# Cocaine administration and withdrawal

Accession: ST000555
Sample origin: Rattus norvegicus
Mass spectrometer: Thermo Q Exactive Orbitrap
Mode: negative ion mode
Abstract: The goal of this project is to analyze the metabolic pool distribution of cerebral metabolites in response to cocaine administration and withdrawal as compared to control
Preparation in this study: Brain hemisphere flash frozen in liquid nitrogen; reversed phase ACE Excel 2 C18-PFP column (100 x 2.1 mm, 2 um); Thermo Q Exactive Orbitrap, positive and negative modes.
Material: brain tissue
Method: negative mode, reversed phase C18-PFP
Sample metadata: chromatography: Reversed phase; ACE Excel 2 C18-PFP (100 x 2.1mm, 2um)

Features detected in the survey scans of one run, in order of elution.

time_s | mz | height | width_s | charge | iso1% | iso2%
38 | 451.9 | 2.4e4 | 4 | - | - | -
38 | 292.1 | 2.4e4 | 2 | - | - | -
38 | 786.0 | 2.3e4 | 2 | - | - | -
38 | 412.9 | 2.3e4 | 1 | - | - | -
38 | 217.0 | 2.3e4 | 5 | - | - | -
38 | 673.8 | 2.2e4 | 3 | - | - | -
38 | 630.2 | 2.2e4 | 3 | - | - | -
38 | 486.8 | 2.2e4 | 3 | - | - | -
38 | 588.9 | 2.2e4 | 5 | - | - | -
38 | 628.1 | 2.2e4 | 4 | - | - | -
38 | 449.0 | 2.1e4 | 3 | - | - | -
38 | 519.9 | 2.1e4 | 6 | - | - | -
38 | 707.8 | 2.1e4 | 3 | - | - | -
38 | 724.9 | 2.1e4 | 4 | - | - | -
38 | 830.7 | 2.1e4 | 4 | - | - | -
38 | 497.8 | 2.1e4 | 2 | - | - | -
38 | 636.7 | 2.1e4 | 5 | - | - | -
38 | 230.1 | 2.1e4 | 2 | - | - | -
38 | 781.9 | 2.1e4 | 4 | - | - | -
38 | 266.2 | 2.1e4 | 3 | - | - | -
38 | 541.9 | 2.1e4 | 3 | - | - | -
38 | 742.1 | 2.0e4 | 2 | - | - | -
38 | 459.2 | 2.0e4 | 2 | - | - | -
38 | 632.9 | 1.9e4 | 4 | - | - | -
38 | 575.9 | 1.9e4 | 4 | - | - | -
38 | 414.9 | 1.9e4 | 4 | - | - | -
38 | 492.9 | 1.9e4 | 4 | - | - | -
38 | 526.9 | 1.9e4 | 4 | - | - | -
38 | 647.8 | 1.8e4 | 2 | - | - | -
38 | 751.1 | 1.8e4 | 2 | - | - | -
38 | 679.7 | 1.8e4 | 5 | - | - | -
38 | 414.0 | 1.7e4 | 4 | - | - | -
38 | 221.0 | 1.6e4 | 2 | - | - | -
38 | 729.9 | 1.6e4 | 2 | - | - | -
38 | 634.2 | 1.6e4 | 2 | - | - | -
38 | 447.9 | 1.6e4 | 4 | - | - | -
38 | 456.8 | 1.5e4 | 3 | - | - | -
38 | 834.0 | 1.5e4 | 5 | - | - | -
38 | 207.0 | 1.4e4 | 7 | - | - | -
38 | 249.1 | 1.4e4 | 4 | - | - | -
